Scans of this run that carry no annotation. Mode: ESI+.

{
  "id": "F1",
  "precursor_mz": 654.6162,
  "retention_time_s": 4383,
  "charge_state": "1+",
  "productMz": [637.593, 636.764, 624.778, 619.693, 611.969, 602.656, 599.573, 596.970, 595.511, 587.960, 578.404, 550.179, 543.374, 535.688, 527.822, 526.574, 520.386, 517.588, 493.771, 483.290, 451.519, 448.460, 399.369, 397.285, 383.355, 381.467, 355.387, 341.398, 329.115, 297.198, 286.262, 253.182, 211.216, 155.093, 151.199, 141.057],
  "RelativeIntensity": [14, 100, 8, 9, 20, 8, 21, 36, 25, 8, 33, 21, 7, 11, 6, 10, 6, 11, 7, 14, 7, 6, 6, 6, 22, 16, 19, 12, 6, 9, 8, 7, 7, 13, 7, 8]
}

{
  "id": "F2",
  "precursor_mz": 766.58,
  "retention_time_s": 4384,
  "productMz": [749.872, 749.046, 723.610, 708.743, 707.712, 706.815, 625.667, 549.679, 526.438, 521.680, 495.599, 493.506, 480.453, 467.516, 378.418, 184.008],
  "RelativeIntensity": [4, 4, 3, 1, 22, 1, 97, 1, 12, 2, 3, 2, 4, 1, 1, 100]
}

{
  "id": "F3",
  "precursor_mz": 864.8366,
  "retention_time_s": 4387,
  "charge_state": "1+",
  "productMz": [855.836, 848.771, 847.856, 846.852, 833.083, 830.052, 806.697, 805.840, 804.590, 787.628, 766.148, 726.960, 664.409, 621.607, 609.571, 607.749, 605.694, 604.753, 593.782, 592.952, 591.644, 582.522, 580.428, 579.732, 577.714, 576.666, 567.733, 566.802, 565.610, 563.694, 561.674, 551.595, 504.597, 478.287, 462.552, 306.130],
  "RelativeIntensity": [2, 3, 33, 16, 3, 2, 2, 6, 2, 2, 1, 2, 2, 2, 2, 3, 9, 2, 9, 1, 100, 1, 2, 12, 49, 3, 4, 6, 80, 29, 1, 6, 2, 2, 2, 1]
}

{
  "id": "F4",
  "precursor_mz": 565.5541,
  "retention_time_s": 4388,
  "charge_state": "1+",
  "productMz": [557.121, 556.384, 554.598, 548.598, 547.666, 530.646, 529.677, 507.431, 505.498, 504.569, 489.524, 435.474, 403.440, 325.144, 310.345, 309.369, 308.266, 307.360, 291.363, 257.123, 253.294, 249.268, 240.292, 225.141, 211.255, 207.262, 197.225, 183.203, 169.210, 156.903, 155.130, 141.121, 137.173, 127.092, 123.095, 113.096],
  "RelativeIntensity": [6, 6, 6, 31, 91, 10, 15, 17, 12, 7, 8, 5, 9, 7, 7, 100, 12, 6, 42, 6, 32, 5, 7, 9, 8, 6, 14, 22, 29, 6, 25, 30, 13, 15, 10, 16]
}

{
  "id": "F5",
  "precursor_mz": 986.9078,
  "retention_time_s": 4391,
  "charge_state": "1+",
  "productMz": [970.679, 970.043, 952.082, 715.869, 713.793, 689.786, 688.452, 687.789, 686.496, 685.771, 665.805, 664.821, 661.774, 659.768, 633.749, 631.742, 629.720, 605.708, 604.369, 603.684, 601.679, 577.674, 575.644],
  "RelativeIntensity": [2, 58, 7, 1, 22, 22, 3, 100, 2, 65, 3, 2, 4, 3, 1, 2, 2, 26, 2, 65, 3, 13, 4]
}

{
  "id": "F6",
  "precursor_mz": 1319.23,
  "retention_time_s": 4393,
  "productMz": [1301.320, 1284.057, 1283.427, 1273.597, 1261.360, 1260.701, 1259.444, 1257.599, 1255.741, 1200.345, 1140.574, 1063.120, 1058.523, 1057.225, 1053.530, 1041.286, 939.227, 869.315, 769.097, 737.026, 410.080],
  "RelativeIntensity": [61, 23, 14, 24, 21, 28, 100, 10, 14, 42, 12, 8, 18, 25, 18, 21, 13, 11, 7, 18, 24]
}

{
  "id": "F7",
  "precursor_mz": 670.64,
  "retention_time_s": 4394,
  "productMz": [654.787, 654.143, 653.519, 652.441, 639.977, 639.129, 635.686, 634.880, 621.382, 617.638, 612.859, 611.973, 610.709, 610.078, 583.344, 577.457, 570.780, 555.521, 551.731, 546.748, 544.721, 532.521, 482.292, 453.422, 417.906, 401.279, 397.241, 371.441, 369.442, 356.374, 317.284, 303.201, 292.296, 285.251, 283.350, 258.025],
  "RelativeIntensity": [13, 13, 100, 99, 12, 9, 17, 19, 26, 16, 15, 25, 15, 10, 15, 11, 18, 18, 10, 11, 11, 41, 9, 12, 9, 14, 25, 57, 26, 9, 10, 29, 20, 19, 10, 14]
}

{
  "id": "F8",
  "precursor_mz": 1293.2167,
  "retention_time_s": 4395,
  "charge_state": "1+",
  "productMz": [1286.810, 1276.610, 1275.664, 1274.925, 1258.628, 1251.405, 1249.401, 1239.388, 1233.573, 1231.335, 1230.242, 1219.145, 1204.731, 1197.473, 1194.488, 1191.900, 1191.062, 1175.479, 1138.221, 1135.468, 1102.648, 1082.130, 1075.305, 1042.036, 1041.318, 1040.209, 1024.217, 938.219, 909.778, 908.697, 906.232, 789.743, 615.117, 579.740, 479.483, 366.433],
  "RelativeIntensity": [17, 7, 100, 20, 9, 6, 7, 6, 35, 13, 22, 7, 6, 7, 13, 6, 11, 16, 8, 10, 11, 10, 11, 27, 13, 15, 6, 10, 8, 9, 8, 10, 7, 9, 8, 7]
}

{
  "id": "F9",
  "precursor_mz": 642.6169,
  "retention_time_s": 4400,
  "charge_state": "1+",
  "productMz": [633.714, 626.595, 625.595, 624.543, 614.831, 606.704, 599.809, 598.676, 597.709, 594.376, 584.702, 584.020, 582.525, 581.418, 565.445, 559.828, 548.820, 519.144, 512.521, 504.546, 482.652, 480.386, 469.896, 467.489, 431.359, 383.408, 373.401, 369.454, 366.358, 356.244, 355.331, 342.206, 297.260, 211.222, 185.160, 155.160],
  "RelativeIntensity": [4, 5, 100, 94, 6, 20, 13, 6, 13, 6, 17, 8, 23, 4, 5, 9, 4, 10, 7, 5, 6, 21, 4, 8, 6, 12, 5, 25, 8, 5, 6, 5, 5, 5, 6, 4]
}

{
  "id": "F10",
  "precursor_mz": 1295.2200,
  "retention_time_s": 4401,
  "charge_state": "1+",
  "productMz": [1278.478, 1277.517, 1276.469, 1265.726, 1259.530, 1251.643, 1250.552, 1241.472, 1237.546, 1235.427, 1234.537, 1226.618, 1211.784, 1199.377, 1197.768, 1166.651, 1163.740, 1156.307, 1137.513, 1124.596, 1119.398, 1110.305, 1109.177, 1083.608, 1060.822, 1048.992, 1044.057, 1043.157, 1041.121, 1012.324, 1006.897, 939.122, 929.860, 851.457, 823.522, 689.515],
  "RelativeIntensity": [18, 100, 14, 17, 30, 12, 15, 11, 30, 20, 23, 17, 21, 27, 27, 12, 11, 19, 11, 17, 30, 26, 22, 25, 11, 29, 29, 55, 23, 21, 20, 11, 11, 20, 14, 12]
}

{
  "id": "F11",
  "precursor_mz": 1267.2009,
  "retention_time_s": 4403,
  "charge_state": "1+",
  "productMz": [1259.795, 1250.432, 1235.992, 1234.435, 1233.448, 1232.780, 1219.022, 1213.959, 1208.444, 1207.620, 1206.574, 1203.110, 1196.189, 1194.521, 1184.592, 1179.892, 1173.061, 1150.414, 1123.593, 1094.059, 1088.932, 1066.593, 1058.074, 1015.939, 1006.259, 984.070, 946.260, 865.111, 764.489, 716.473, 684.452, 665.876, 593.772, 542.051, 507.619, 334.368],
  "RelativeIntensity": [16, 100, 4, 8, 11, 9, 4, 5, 15, 5, 25, 4, 5, 6, 3, 10, 19, 3, 2, 9, 3, 6, 10, 17, 16, 3, 6, 8, 3, 13, 25, 4, 2, 5, 7, 16]
}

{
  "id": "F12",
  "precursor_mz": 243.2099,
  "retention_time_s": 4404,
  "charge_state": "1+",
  "productMz": [226.242, 225.244, 215.242, 207.141, 205.225, 202.087, 201.235, 199.237, 197.091, 196.118, 187.130, 185.105, 184.009, 183.069, 180.990, 173.181, 163.195, 161.118, 154.170, 149.196, 148.002, 147.119, 145.047, 143.105, 135.044, 134.093, 133.127, 129.094, 121.138, 119.141, 117.109, 106.998, 105.127, 101.093, 81.094, 69.061],
  "RelativeIntensity": [6, 22, 21, 7, 5, 5, 64, 2, 3, 2, 36, 13, 53, 37, 2, 10, 2, 100, 5, 11, 3, 52, 3, 4, 48, 4, 18, 2, 26, 3, 3, 2, 3, 2, 17, 3]
}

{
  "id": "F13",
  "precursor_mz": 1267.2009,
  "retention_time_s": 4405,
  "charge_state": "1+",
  "productMz": [1250.758, 1249.491, 1240.469, 1234.898, 1231.593, 1221.645, 1219.479, 1211.188, 1208.579, 1207.737, 1205.453, 1204.645, 1203.477, 1165.386, 1137.385, 1117.134, 1096.896, 1077.165, 1054.403, 1048.848, 1022.409, 1015.150, 1013.872, 995.664, 987.150, 969.218, 933.466, 884.046, 788.215, 762.412, 648.457, 640.747, 571.495, 537.611, 470.300, 453.695],
  "RelativeIntensity": [9, 100, 12, 6, 24, 8, 7, 8, 24, 11, 10, 15, 14, 9, 6, 12, 6, 14, 14, 8, 10, 10, 8, 10, 13, 7, 7, 11, 7, 8, 9, 12, 10, 8, 13, 8]
}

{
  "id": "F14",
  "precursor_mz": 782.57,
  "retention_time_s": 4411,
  "productMz": [764.980, 764.141, 724.694, 723.667, 722.775, 641.730, 627.756, 600.727, 599.687, 599.053, 577.739, 537.697, 526.546, 524.586, 523.674, 520.607, 496.589, 478.583, 390.432, 184.030],
  "RelativeIntensity": [3, 2, 9, 100, 9, 8, 3, 2, 21, 1, 2, 7, 2, 1, 4, 1, 1, 1, 1, 84]
}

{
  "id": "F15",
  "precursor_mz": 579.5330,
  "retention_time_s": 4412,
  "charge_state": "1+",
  "productMz": [571.603, 570.664, 563.530, 562.613, 561.504, 544.454, 543.576, 522.420, 521.645, 520.730, 519.552, 505.669, 503.454, 502.449, 479.436, 441.484, 439.509, 377.267, 369.356, 321.314, 295.310, 268.302, 267.256, 266.320, 265.312, 249.308, 240.285, 239.206, 221.196, 179.077, 165.084, 163.126, 151.080, 137.045, 125.117, 123.055],
  "RelativeIntensity": [6, 15, 7, 28, 82, 6, 12, 6, 11, 16, 30, 5, 9, 7, 7, 9, 6, 6, 7, 8, 8, 9, 61, 16, 8, 10, 18, 100, 12, 9, 15, 5, 11, 10, 6, 8]
}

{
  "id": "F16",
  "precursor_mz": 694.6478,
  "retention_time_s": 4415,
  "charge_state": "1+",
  "productMz": [685.685, 677.677, 676.700, 658.927, 640.594, 636.759, 634.523, 618.641, 617.314, 603.953, 601.867, 583.449, 582.818, 571.872, 570.675, 555.755, 553.764, 551.517, 549.482, 526.447, 517.566, 507.364, 485.594, 471.422, 463.836, 457.397, 426.472, 390.434, 369.330, 353.175, 327.214, 309.344, 307.185, 292.294, 231.278, 189.029],
  "RelativeIntensity": [12, 92, 100, 18, 5, 19, 10, 7, 10, 9, 6, 6, 7, 8, 35, 10, 6, 7, 10, 6, 6, 7, 5, 7, 11, 10, 6, 6, 56, 6, 40, 8, 7, 14, 5, 8]
}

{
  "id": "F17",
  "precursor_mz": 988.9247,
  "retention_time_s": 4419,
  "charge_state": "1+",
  "productMz": [972.056, 954.146, 717.849, 715.833, 691.920, 690.682, 689.797, 687.808, 661.872, 659.867, 633.809, 631.731, 607.798, 606.509, 605.708, 603.693, 579.767, 577.700],
  "RelativeIntensity": [23, 1, 1, 23, 2, 1, 100, 78, 6, 2, 2, 2, 2, 1, 76, 23, 5, 23]
}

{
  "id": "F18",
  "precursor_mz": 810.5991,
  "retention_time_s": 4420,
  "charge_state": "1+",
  "productMz": [793.858, 793.084, 791.968, 752.684, 751.722, 750.763, 749.628, 669.751, 627.781, 626.759, 579.753, 565.678, 564.780, 555.761, 551.668, 544.588, 538.608, 537.627, 536.615, 526.598, 524.680, 523.588, 185.021, 184.050],
  "RelativeIntensity": [5, 9, 3, 24, 61, 39, 3, 2, 10, 6, 1, 6, 1, 1, 12, 1, 3, 25, 1, 2, 2, 7, 4, 100]
}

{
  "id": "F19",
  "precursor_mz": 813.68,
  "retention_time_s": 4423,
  "productMz": [795.932, 795.003, 777.994, 771.687, 770.856, 755.729, 754.666, 753.614, 736.895, 673.698, 672.635, 529.538, 185.956, 184.965, 184.012],
  "RelativeIntensity": [27, 4, 1, 7, 1, 6, 6, 4, 1, 8, 1, 1, 1, 3, 100]
}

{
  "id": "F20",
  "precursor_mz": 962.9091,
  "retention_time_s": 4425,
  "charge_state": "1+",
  "productMz": [946.042, 945.171, 691.715, 689.770, 677.794, 664.558, 663.750, 661.783, 635.745, 633.712, 607.693, 605.698, 579.661, 577.648, 551.650, 549.570],
  "RelativeIntensity": [10, 1, 5, 79, 1, 2, 100, 41, 2, 1, 1, 27, 14, 91, 2, 1]
}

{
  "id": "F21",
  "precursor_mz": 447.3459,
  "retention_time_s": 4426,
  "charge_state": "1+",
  "productMz": [431.184, 429.446, 307.197, 289.060, 167.116, 148.954, 141.065, 99.024, 85.032, 83.080],
  "RelativeIntensity": [1, 4, 32, 100, 2, 7, 80, 19, 26, 2]
}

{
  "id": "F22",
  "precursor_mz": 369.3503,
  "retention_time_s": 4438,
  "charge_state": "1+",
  "productMz": [369.352, 287.273, 273.258, 259.242, 257.226, 247.242, 245.226, 243.211, 233.227, 229.195, 219.211, 217.195, 215.179, 205.195, 203.179, 201.164, 193.195, 189.164, 179.179, 177.164, 175.148, 163.148, 161.133, 151.148, 149.133, 147.117, 137.133, 135.117, 133.101, 123.117, 121.101, 111.117, 109.101, 107.085, 97.101, 95.085],
  "RelativeIntensity": [100, 5, 3, 6, 5, 3, 2, 7, 4, 3, 2, 2, 5, 2, 5, 2, 2, 4, 2, 1, 6, 3, 13, 1, 5, 13, 2, 10, 2, 3, 3, 2, 6, 1, 2, 5]
}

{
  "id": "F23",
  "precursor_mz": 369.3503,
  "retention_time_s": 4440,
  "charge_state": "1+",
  "productMz": [351.403, 313.329, 287.306, 285.326, 273.297, 271.316, 259.255, 257.258, 247.271, 243.229, 233.223, 229.205, 219.227, 217.185, 215.157, 205.188, 203.173, 201.253, 193.213, 189.148, 187.192, 179.126, 177.188, 175.112, 165.162, 163.128, 161.108, 151.159, 149.092, 147.079, 135.055, 125.123, 123.121, 121.114, 109.086, 95.082],
  "RelativeIntensity": [11, 19, 68, 15, 42, 12, 44, 53, 29, 100, 71, 32, 30, 26, 32, 18, 49, 12, 8, 48, 6, 12, 9, 38, 12, 16, 65, 7, 35, 43, 52, 6, 9, 7, 10, 13]
}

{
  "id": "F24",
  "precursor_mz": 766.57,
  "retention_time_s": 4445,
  "productMz": [749.786, 748.956, 747.894, 723.669, 708.573, 707.682, 625.688, 623.841, 526.583, 523.649, 521.627, 495.771, 493.593, 480.500, 467.500, 378.449, 339.422, 184.060],
  "RelativeIntensity": [4, 6, 1, 3, 2, 29, 93, 1, 11, 1, 2, 3, 2, 4, 2, 1, 1, 100]
}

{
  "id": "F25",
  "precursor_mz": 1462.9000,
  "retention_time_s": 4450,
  "productMz": [1453.847, 1445.655, 1444.726, 1431.813, 1428.405, 1403.477, 1402.566, 1400.968, 1398.007, 1377.487, 1374.585, 1358.510, 1321.630, 1320.224, 1317.500, 1297.545, 1295.024, 1290.885, 1288.823, 1276.513, 1156.229, 1105.097, 1054.645, 943.804, 939.954, 887.147, 863.896, 780.855, 776.604, 732.786, 616.520, 505.312, 502.892, 359.085],
  "RelativeIntensity": [100, 58, 38, 7, 7, 10, 25, 20, 13, 26, 10, 32, 10, 17, 7, 18, 7, 9, 8, 14, 14, 11, 13, 14, 18, 4, 17, 17, 24, 6, 7, 20, 54, 9]
}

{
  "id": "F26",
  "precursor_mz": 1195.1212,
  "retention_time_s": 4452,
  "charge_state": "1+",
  "productMz": [1180.049, 1179.429, 1178.548, 1168.470, 1137.393, 1023.082, 1022.392, 990.292, 986.205, 961.182, 954.933, 919.054, 912.261, 898.616, 859.271, 844.080, 842.195, 815.103, 729.455, 693.908, 682.957, 620.509, 619.449, 589.774, 585.817, 564.483, 551.671, 517.706, 483.744, 477.674, 463.529, 451.862, 369.776, 367.721, 299.285, 286.345],
  "RelativeIntensity": [13, 100, 65, 8, 10, 8, 7, 9, 7, 7, 11, 13, 7, 10, 7, 10, 15, 8, 22, 7, 10, 7, 6, 7, 6, 8, 8, 9, 7, 7, 8, 7, 7, 6, 8, 7]
}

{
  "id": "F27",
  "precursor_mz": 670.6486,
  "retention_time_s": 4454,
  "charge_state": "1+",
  "productMz": [661.494, 660.512, 654.536, 653.645, 652.557, 642.685, 635.592, 634.717, 628.792, 626.628, 613.575, 612.625, 610.403, 594.846, 586.489, 582.603, 579.795, 572.060, 565.706, 555.750, 551.546, 532.511, 524.671, 523.507, 455.511, 425.415, 411.404, 398.237, 397.434, 393.396, 386.331, 379.373, 369.457, 311.334, 303.199, 229.163],
  "RelativeIntensity": [17, 5, 9, 69, 100, 9, 9, 5, 12, 6, 10, 23, 11, 5, 5, 5, 5, 5, 9, 7, 5, 14, 5, 13, 7, 13, 12, 5, 13, 6, 6, 9, 20, 6, 33, 5]
}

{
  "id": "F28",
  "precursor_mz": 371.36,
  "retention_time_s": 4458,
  "productMz": [355.234, 311.286, 289.349, 287.349, 286.188, 261.281, 259.272, 258.289, 248.302, 246.259, 245.258, 244.278, 243.257, 235.278, 234.258, 233.233, 231.235, 229.261, 217.264, 206.203, 205.252, 204.196, 190.194, 189.195, 180.231, 177.204, 163.101, 162.182, 161.069, 150.103, 149.118, 148.166, 147.052, 137.113, 136.048, 128.983],
  "RelativeIntensity": [68, 26, 88, 20, 20, 49, 100, 32, 24, 20, 92, 69, 22, 34, 55, 20, 26, 19, 26, 35, 31, 43, 35, 22, 20, 20, 37, 69, 39, 29, 26, 29, 65, 20, 25, 25]
}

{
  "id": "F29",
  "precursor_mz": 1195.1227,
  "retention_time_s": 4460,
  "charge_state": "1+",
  "productMz": [1186.615, 1179.244, 1178.499, 1177.470, 1165.798, 1162.812, 1159.640, 1150.366, 1135.538, 1133.289, 1123.261, 1117.849, 1109.951, 1096.332, 1079.503, 1025.698, 960.932, 910.567, 900.050, 897.714, 843.777, 841.656, 840.671, 811.857, 787.603, 785.651, 784.129, 731.828, 729.588, 681.992, 629.745, 619.663, 618.667, 599.940, 445.438, 373.363],
  "RelativeIntensity": [20, 16, 30, 100, 13, 6, 14, 15, 9, 6, 9, 10, 12, 9, 15, 8, 21, 16, 15, 7, 13, 16, 17, 7, 8, 28, 10, 34, 16, 8, 7, 11, 10, 8, 10, 12]
}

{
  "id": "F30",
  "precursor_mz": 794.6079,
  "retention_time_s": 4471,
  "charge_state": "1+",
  "productMz": [776.843, 736.681, 735.810, 734.775, 653.731, 652.863, 651.789, 549.608, 535.691, 526.423, 523.584, 521.673, 508.539, 184.896, 184.028],
  "RelativeIntensity": [2, 1, 15, 2, 100, 6, 1, 3, 1, 4, 7, 3, 2, 1, 49]
}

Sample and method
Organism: Papio anubis
Acquired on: LTQ Orbitrap Velos (Thermo Scientific)
Material: fetal cardiac tissue
Data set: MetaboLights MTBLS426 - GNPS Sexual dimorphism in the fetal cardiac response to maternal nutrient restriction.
